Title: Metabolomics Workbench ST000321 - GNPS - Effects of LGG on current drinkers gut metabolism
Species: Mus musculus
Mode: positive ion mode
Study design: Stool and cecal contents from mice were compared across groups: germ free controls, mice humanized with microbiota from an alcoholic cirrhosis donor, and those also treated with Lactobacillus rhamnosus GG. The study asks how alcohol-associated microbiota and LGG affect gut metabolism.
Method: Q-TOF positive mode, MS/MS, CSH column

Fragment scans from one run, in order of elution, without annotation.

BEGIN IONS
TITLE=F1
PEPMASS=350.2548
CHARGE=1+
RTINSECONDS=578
56.0574 102
60.0305 158
63.9512 60
87.0608 494
89.0480 607
89.0948 153
93.0241 62
94.9453 70
115.0593 154
115.0927 999
115.1294 129
117.0702 58
127.1398 71
128.0785 194
131.0471 373
143.0805 244
143.1299 68
162.8636 55
167.9932 56
171.1209 141
222.1332 61
274.1704 70
284.8477 98
285.8003 60
287.7847 56
292.8095 132
316.1440 65
328.2061 56
329.3101 66
END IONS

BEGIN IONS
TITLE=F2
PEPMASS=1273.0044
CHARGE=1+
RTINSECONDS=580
57.0773 20
73.8931 33
207.0262 29
241.8839 21
397.8619 21
499.5239 21
538.5204 979
538.7394 23
538.7959 27
539.5078 81
539.5660 45
539.6463 22
540.2338 62
540.5941 26
552.5345 999
552.7750 27
553.0964 22
553.5338 115
553.6066 30
553.7078 24
553.9239 44
554.0100 23
555.4144 24
563.0748 20
566.5263 37
567.5591 63
593.4857 30
637.4928 33
850.3253 21
934.8329 25
1015.9829 52
1076.3069 21
1078.6361 48
1078.7139 29
1080.0789 22
1135.7142 70
END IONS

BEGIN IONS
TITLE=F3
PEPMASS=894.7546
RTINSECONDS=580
45.0399 223
45.0661 93
79.0742 237
99.9751 107
124.1416 100
163.1525 138
201.1563 85
243.2018 161
246.1034 144
261.2151 364
280.3205 80
333.2635 88
404.1423 126
475.3833 89
491.2094 86
515.4064 93
523.4245 160
523.4836 150
549.4847 205
549.5360 92
562.6598 208
573.4935 331
597.4986 999
597.5891 77
598.4627 110
599.5087 427
601.5173 268
624.4875 171
679.3798 80
738.6202 128
776.9131 559
859.1573 171
859.6469 146
877.7755 103
890.9459 74
894.7599 525
END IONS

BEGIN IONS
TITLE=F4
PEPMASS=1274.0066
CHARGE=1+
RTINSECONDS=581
51.0770 39
216.9315 107
223.8250 47
262.3273 97
270.7476 28
316.0311 30
434.9865 27
494.2485 28
535.5718 28
538.5149 999
539.5172 468
539.6595 36
540.0197 28
552.5350 617
552.6129 77
552.7740 83
552.8422 28
553.5370 384
553.6528 30
554.3329 34
554.5366 48
564.2452 30
567.5380 32
637.5237 75
638.1114 28
638.5778 28
705.5593 43
815.1213 33
835.4655 45
996.8306 30
1039.3395 40
1138.1298 50
1138.7228 89
1171.3348 65
1181.3502 29
1198.5061 56
END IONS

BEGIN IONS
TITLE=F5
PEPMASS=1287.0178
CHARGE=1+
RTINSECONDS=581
90.8923 17
216.9151 66
267.1216 13
269.0778 15
311.8888 13
341.3178 22
358.9353 14
456.1413 16
472.7035 49
538.5099 87
538.6857 16
552.5361 999
552.7351 19
552.8139 15
553.5267 119
553.5999 24
553.8024 20
554.4100 13
554.8626 22
562.0568 23
566.5519 266
566.7856 15
567.2402 14
587.5305 43
587.6086 17
604.5204 13
607.1070 14
617.7413 20
623.5027 29
627.0106 14
809.7008 16
956.5333 33
967.8681 13
1005.4158 15
1094.0732 15
1141.7756 17
END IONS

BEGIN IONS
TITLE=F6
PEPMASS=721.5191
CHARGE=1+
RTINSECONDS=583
41.9481 34
59.0603 999
62.9490 42
113.0944 33
119.1097 40
280.9171 35
339.0960 47
347.2846 136
352.0261 79
353.1086 35
358.1072 33
365.8446 41
366.1206 35
379.3275 40
394.8543 33
397.2751 515
438.2266 39
441.6842 36
463.1111 59
463.5073 33
464.9545 41
465.5508 35
506.3106 59
531.3531 37
542.7468 53
679.6885 33
686.4569 38
708.2645 52
END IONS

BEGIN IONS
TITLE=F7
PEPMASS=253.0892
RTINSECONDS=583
42.0338 97
54.9321 24
59.0616 999
116.9686 370
143.1317 31
145.9032 23
148.0713 49
152.9863 195
153.0616 28
156.1499 24
225.9395 66
228.8780 22
242.1879 25
END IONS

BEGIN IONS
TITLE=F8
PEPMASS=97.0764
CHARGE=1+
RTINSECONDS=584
42.0355 109
43.0542 712
56.0505 814
66.0880 91
82.0566 374
97.0774 999
END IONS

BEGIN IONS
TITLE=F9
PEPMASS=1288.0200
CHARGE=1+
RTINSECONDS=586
42.9328 20
78.9119 14
128.1459 15
199.9284 40
290.0007 14
326.2962 16
326.3393 16
328.9554 18
356.7081 25
359.6540 15
527.5446 45
535.5219 24
538.5161 106
539.5070 53
552.5308 999
552.7476 33
553.0181 57
553.5351 552
553.6877 38
553.8575 16
553.9639 19
554.3826 16
566.5577 377
566.6787 29
567.5364 105
637.5258 16
638.5266 49
649.7853 14
659.1364 19
660.3511 15
737.3684 19
747.6683 20
776.0289 16
1041.7281 16
1125.6816 17
1195.5422 14
END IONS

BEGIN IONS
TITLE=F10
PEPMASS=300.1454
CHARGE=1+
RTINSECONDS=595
93.0596 78
106.0654 767
106.1379 33
135.1196 27
147.0326 81
147.0616 28
180.0282 81
190.1612 92
208.0703 60
233.9575 25
242.0987 72
252.0960 47
254.1968 25
257.0888 30
258.0935 50
270.1021 135
282.1283 83
282.1695 27
287.8040 23
300.1439 999
END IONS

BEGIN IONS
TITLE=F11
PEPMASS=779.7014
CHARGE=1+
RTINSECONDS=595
59.0614 999
63.0037 44
128.0673 21
163.8281 21
195.0529 22
218.8407 21
221.7653 22
222.0506 28
225.2603 38
230.1704 21
236.2801 24
274.7135 20
295.9785 37
317.0022 22
329.7686 20
347.0419 23
381.9500 20
388.8736 36
410.7611 27
414.1264 22
473.3299 44
474.3314 101
518.2857 25
535.7155 34
601.8396 25
606.6409 21
614.0624 26
617.6381 23
618.2694 23
641.8405 38
662.0940 20
662.2861 22
684.1611 24
708.8703 22
720.3342 21
733.9098 21
END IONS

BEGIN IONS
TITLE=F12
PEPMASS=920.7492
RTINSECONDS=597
123.1151 91
123.1608 30
163.1501 56
175.1373 35
187.1460 53
213.1557 48
215.9194 33
227.1808 40
239.2298 51
263.2400 102
308.0467 24
311.2550 69
313.2736 45
319.2462 36
399.3216 24
427.4602 24
493.7513 30
575.4989 999
575.6960 24
576.5038 87
577.5191 31
577.5562 24
580.2113 24
604.5718 54
623.5004 105
623.5457 77
639.4875 49
647.4934 82
647.6212 37
726.9557 29
762.7253 23
825.3682 31
883.4012 24
903.7259 79
904.1272 24
904.7026 25
END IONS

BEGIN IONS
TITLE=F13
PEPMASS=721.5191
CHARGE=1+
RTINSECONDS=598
59.0608 999
59.0833 168
60.0634 142
84.0932 37
110.9831 38
118.0707 42
156.0390 37
158.9648 95
214.1242 56
220.0833 39
224.1251 37
226.1327 52
266.3126 39
279.8401 37
285.7418 41
286.7331 41
322.8782 80
368.1615 50
387.1879 67
397.2788 306
397.4657 35
398.3090 58
405.6565 36
414.9319 34
415.2263 39
435.2499 36
508.3956 39
517.8024 41
543.2867 83
566.8410 49
570.7314 36
589.7554 34
608.4566 58
608.5244 39
666.0171 46
712.2929 34
END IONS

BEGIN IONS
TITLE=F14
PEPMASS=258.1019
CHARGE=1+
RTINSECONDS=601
45.0443 80
73.0640 94
77.0352 224
93.0565 662
93.1073 72
106.0632 999
117.0006 55
133.0157 66
142.1028 48
148.0568 98
154.9525 49
162.9835 41
207.1809 58
213.1393 86
215.2422 53
224.0647 83
230.2540 148
233.0686 45
240.0841 206
241.1123 67
242.0619 48
245.0144 66
END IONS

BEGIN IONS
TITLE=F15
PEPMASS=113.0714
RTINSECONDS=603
43.0531 999
45.0317 729
48.9786 94
55.0518 237
57.9931 85
69.0457 446
90.9416 108
END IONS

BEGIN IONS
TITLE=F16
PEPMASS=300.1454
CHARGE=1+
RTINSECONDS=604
53.0391 34
55.0544 30
80.0515 135
92.9497 46
93.0578 306
106.0632 886
108.0808 38
108.1117 17
148.0372 30
173.0123 20
192.1719 36
208.0543 32
236.0970 105
256.7291 20
270.0889 23
282.1411 25
298.1186 24
300.1435 999
END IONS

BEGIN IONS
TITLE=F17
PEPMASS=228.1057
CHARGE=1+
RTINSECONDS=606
50.9728 34
57.9754 51
62.9861 37
67.9804 49
70.9927 34
93.0509 125
106.0640 999
120.0892 56
134.0888 327
134.1305 79
148.1104 125
150.0374 130
168.0430 159
168.0809 46
183.0332 38
185.0486 305
185.2318 41
185.8555 59
186.0539 426
191.1038 35
210.0980 55
216.7636 44
228.1049 190
END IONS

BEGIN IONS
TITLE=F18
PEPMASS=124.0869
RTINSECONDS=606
42.0329 999
107.0547 718
109.0552 303
END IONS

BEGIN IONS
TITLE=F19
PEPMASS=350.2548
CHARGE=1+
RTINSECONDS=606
59.0309 604
87.0630 999
89.0413 300
115.0582 115
115.0929 795
115.1327 62
117.0718 799
117.1027 128
117.1518 102
143.0844 115
159.1197 58
161.1403 63
171.1179 788
171.1862 104
182.9485 85
219.9433 83
276.1329 148
END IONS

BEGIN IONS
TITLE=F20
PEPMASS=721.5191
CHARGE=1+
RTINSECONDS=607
57.0325 159
59.0599 999
68.0949 27
135.1106 71
140.8795 28
232.9216 30
262.9132 36
263.8556 28
341.2491 42
347.3041 45
349.9281 27
381.7153 27
396.1680 31
397.2764 340
398.2750 41
410.2715 104
430.1602 28
432.5073 28
435.8132 29
467.0515 36
495.9748 28
524.3060 32
541.9346 27
548.3810 27
559.6098 27
585.2173 28
607.4158 41
617.4130 28
618.5778 97
622.7087 116
643.2394 30
701.0502 27
END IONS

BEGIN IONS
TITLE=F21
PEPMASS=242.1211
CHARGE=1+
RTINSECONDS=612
59.0480 125
63.9053 26
79.0519 53
91.0177 38
91.0405 20
91.1020 18
106.0657 999
106.1082 78
107.0144 30
120.1023 29
132.0313 28
134.0397 30
134.0953 37
146.1016 62
146.1296 33
146.1546 18
148.0124 23
150.0353 38
152.1562 26
155.9051 17
161.8416 17
178.0720 28
178.8925 18
182.0589 39
196.0715 134
204.8396 17
211.0097 18
214.0894 45
224.1008 56
242.1187 415
END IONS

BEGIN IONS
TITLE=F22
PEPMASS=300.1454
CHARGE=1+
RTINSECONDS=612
45.0334 93
45.0479 38
47.0023 39
55.0549 50
55.0814 21
59.0294 48
66.9248 24
80.0439 25
93.0571 213
93.1233 38
106.0665 999
118.9980 38
122.0910 39
123.0604 23
133.0825 52
133.1108 21
147.0263 95
147.0636 28
167.9872 79
168.0471 67
169.0895 27
188.0732 21
191.1519 36
236.2270 45
275.0789 21
282.1360 165
282.1947 21
300.1420 696
END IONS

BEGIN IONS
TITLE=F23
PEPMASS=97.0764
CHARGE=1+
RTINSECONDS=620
42.0353 391
54.0208 56
56.0496 999
56.0877 56
62.0003 64
81.0389 74
97.0725 588
END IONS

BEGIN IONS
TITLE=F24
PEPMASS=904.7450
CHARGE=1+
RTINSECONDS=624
133.9514 28
230.1087 7
247.1345 20
283.2480 10
319.6663 9
391.2801 10
391.3348 7
398.3532 5
405.2742 8
439.3209 6
543.3594 7
619.4402 14
621.4841 14
623.4861 7
661.5546 7
737.1021 7
837.8409 5
900.5637 5
904.7406 999
END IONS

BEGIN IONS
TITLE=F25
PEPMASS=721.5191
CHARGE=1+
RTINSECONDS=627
49.9542 36
59.0610 999
72.9418 25
89.1038 24
89.9782 42
114.0194 72
114.0609 24
130.1558 25
156.8741 28
162.0651 49
162.1005 40
185.8382 26
313.2623 26
351.1117 45
354.9634 25
370.7290 27
397.2728 392
397.3311 70
445.2646 27
449.0663 25
455.7982 27
510.5388 24
510.8199 38
537.0875 30
560.5944 29
572.8873 25
639.3546 25
663.1143 25
665.8336 24
695.6382 70
END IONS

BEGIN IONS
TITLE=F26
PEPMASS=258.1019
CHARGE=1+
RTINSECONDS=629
72.0019 70
80.0443 77
93.0536 750
106.0675 623
107.0667 173
108.0844 160
115.1128 60
186.0614 572
189.0430 83
217.1271 62
222.0710 101
240.0950 255
256.2535 60
258.1035 999
END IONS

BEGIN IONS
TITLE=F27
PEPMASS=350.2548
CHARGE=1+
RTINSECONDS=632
45.0304 406
45.0540 114
56.0497 539
56.9683 79
59.0324 141
59.0504 79
79.0035 74
80.9438 129
85.1020 330
87.0647 999
87.1046 74
89.0465 120
105.0672 236
115.0888 701
117.0991 113
143.0826 118
161.0756 90
171.1147 304
178.2166 85
256.1125 74
332.1671 158
338.7574 73
339.6876 80
344.1916 133
END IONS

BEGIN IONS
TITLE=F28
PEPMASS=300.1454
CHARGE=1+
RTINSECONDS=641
45.0467 29
57.0721 86
59.0633 60
80.9922 29
81.0537 49
93.0577 98
106.0637 999
106.1107 83
108.9733 69
124.9601 29
147.0300 57
167.0777 26
170.0566 60
180.0224 29
185.0578 39
214.1756 26
234.8224 53
242.0900 77
270.1021 69
274.3160 27
282.1334 162
282.2687 39
297.0441 52
300.1458 684
END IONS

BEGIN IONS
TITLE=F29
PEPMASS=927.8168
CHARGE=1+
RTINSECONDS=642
45.0451 999
69.0456 298
69.0766 46
81.0740 63
123.1113 51
140.1496 75
140.1846 38
263.2310 75
293.2635 108
340.2961 30
367.3250 49
550.2179 167
599.4979 207
600.5026 172
601.5164 34
602.5367 54
604.5463 32
627.5093 49
628.5347 44
629.5461 367
629.6638 32
630.5557 256
630.6696 24
630.9415 23
631.5594 31
632.5757 24
641.6246 65
659.4976 24
679.5627 29
896.6316 23
909.7876 100
910.7985 116
911.2268 36
911.8134 61
914.4194 24
927.8104 87
END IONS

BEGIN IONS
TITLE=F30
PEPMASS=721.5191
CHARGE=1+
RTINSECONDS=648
57.0725 19
59.0613 999
157.0745 25
163.0787 17
181.2036 18
204.1901 19
261.9646 17
271.9782 19
276.0983 24
347.2917 17
347.3234 20
347.8077 22
371.7991 33
397.2732 117
397.3269 22
405.2861 17
429.7634 29
443.1565 19
467.2494 17
483.7320 23
497.5104 21
533.5038 35
638.1354 17
644.2866 20
660.8978 18
663.4781 32
676.6749 50
END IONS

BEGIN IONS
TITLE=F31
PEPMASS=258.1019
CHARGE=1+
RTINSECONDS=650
43.0199 88
58.0665 149
58.0767 141
93.0571 153
104.8857 29
106.0660 999
106.1315 53
168.0433 69
194.0683 99
200.1228 149
200.1634 28
206.1897 31
224.9840 27
240.0813 119
240.2868 51
258.1021 655
END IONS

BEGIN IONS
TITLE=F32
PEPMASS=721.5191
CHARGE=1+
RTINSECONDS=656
54.9830 22
59.0608 999
59.0840 153
127.9626 26
132.0846 24
142.8817 34
203.0342 22
220.7658 34
233.9630 29
283.1386 99
318.1068 42
334.2792 23
347.2816 44
379.6763 30
397.2733 345
397.3847 51
397.4492 35
451.3087 23
458.0813 98
515.8188 73
549.4196 26
607.4098 21
613.7521 21
616.5257 21
627.9360 28
645.7753 23
647.5867 46
666.8392 38
719.2770 28
END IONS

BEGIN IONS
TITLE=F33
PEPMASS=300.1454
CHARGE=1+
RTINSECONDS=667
59.9770 36
79.9174 47
79.9366 28
81.0718 179
89.9365 33
93.0572 253
93.0791 76
106.0666 999
115.0883 31
137.0150 91
147.0281 68
149.0475 87
151.9636 33
163.8496 40
176.1092 165
203.7577 67
214.1301 46
252.0844 42
252.1112 33
264.1229 38
265.3238 29
270.0905 70
282.1347 226
292.3327 27
END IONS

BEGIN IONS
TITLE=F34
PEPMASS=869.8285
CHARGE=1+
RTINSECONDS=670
95.0835 54
99.0793 17
215.1439 19
270.2767 25
330.3094 11
332.3202 15
559.0946 20
571.5717 19
582.5512 999
582.7852 20
582.8431 10
583.5648 32
583.6155 27
583.9421 19
584.5602 271
584.6664 24
584.7999 10
585.5488 18
611.9442 11
664.7475 25
818.7658 13
834.8316 11
END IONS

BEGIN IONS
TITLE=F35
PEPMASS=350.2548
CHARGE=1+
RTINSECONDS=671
45.0321 306
57.0681 132
59.0312 103
86.0582 182
87.0641 999
89.0475 110
115.0551 544
115.0907 782
115.1215 180
117.0717 476
144.1216 194
171.1198 227
171.1666 100
263.0907 59
305.3096 61
313.9023 65
331.6906 137
END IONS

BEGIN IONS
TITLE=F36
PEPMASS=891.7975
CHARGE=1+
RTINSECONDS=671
46.0458 65
114.1272 59
140.0156 81
142.1630 71
161.1111 57
340.1028 110
353.1501 65
361.8033 58
441.7159 70
499.1390 72
533.3934 61
534.7781 109
565.6109 57
575.5069 252
577.5123 266
577.5824 65
578.5367 175
591.5369 845
591.7091 66
592.5323 573
593.2316 73
593.5556 197
594.5629 133
603.5104 243
603.5894 88
604.5484 179
604.6253 51
605.5369 109
608.7014 999
608.7709 246
618.5533 148
679.5150 64
687.7301 186
695.2274 60
838.2242 53
843.9214 51
END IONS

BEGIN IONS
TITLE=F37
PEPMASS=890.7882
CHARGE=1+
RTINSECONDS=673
43.0613 89
91.0076 112
123.1175 100
168.9922 94
237.9068 116
243.9968 157
252.2501 116
263.2308 89
297.2157 134
368.1467 136
412.8931 140
523.6362 106
570.1146 106
575.5007 914
577.5002 434
589.5279 396
589.5892 129
591.4590 170
591.5391 999
591.7369 112
592.5448 400
593.2057 94
593.5333 335
594.2459 298
596.7338 117
603.5151 679
603.6410 107
603.7544 326
617.5470 673
635.5142 88
720.2345 89
797.2600 98
831.5186 210
855.8116 124
873.7894 139
874.7803 106
END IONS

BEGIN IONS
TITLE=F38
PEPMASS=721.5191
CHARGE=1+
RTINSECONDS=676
42.0350 126
45.0703 23
59.0612 999
71.9935 23
75.0420 24
123.1089 22
129.1235 28
134.0323 33
143.9919 42
169.1070 40
236.8667 33
262.9792 23
315.2701 97
322.3219 26
333.9437 26
349.2542 76
386.4310 23
397.2770 241
397.3813 33
413.3746 23
420.3083 53
434.8065 25
478.4406 26
499.1244 23
514.1613 23
523.3326 23
527.4583 22
528.2585 23
543.9917 23
549.2829 23
573.7251 43
605.1432 26
702.8141 23
704.4291 26
END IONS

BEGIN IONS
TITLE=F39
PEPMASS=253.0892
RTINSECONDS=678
59.0619 577
108.9250 256
108.9428 126
109.0687 41
114.9530 53
116.9679 999
117.0252 41
117.0544 41
119.0721 36
124.8694 33
134.9795 168
148.0242 44
157.0327 39
215.8176 44
END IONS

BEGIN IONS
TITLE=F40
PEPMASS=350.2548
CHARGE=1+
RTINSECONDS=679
45.0321 211
45.0623 49
59.0303 447
59.0518 73
87.0596 331
89.0394 39
91.0675 41
115.0948 999
115.1560 72
143.0846 132
171.1216 452
171.1574 97
175.1339 175
175.1772 43
189.1165 41
228.1427 248
266.9339 41
269.9831 49
297.3136 86
300.7726 44
346.9256 52
END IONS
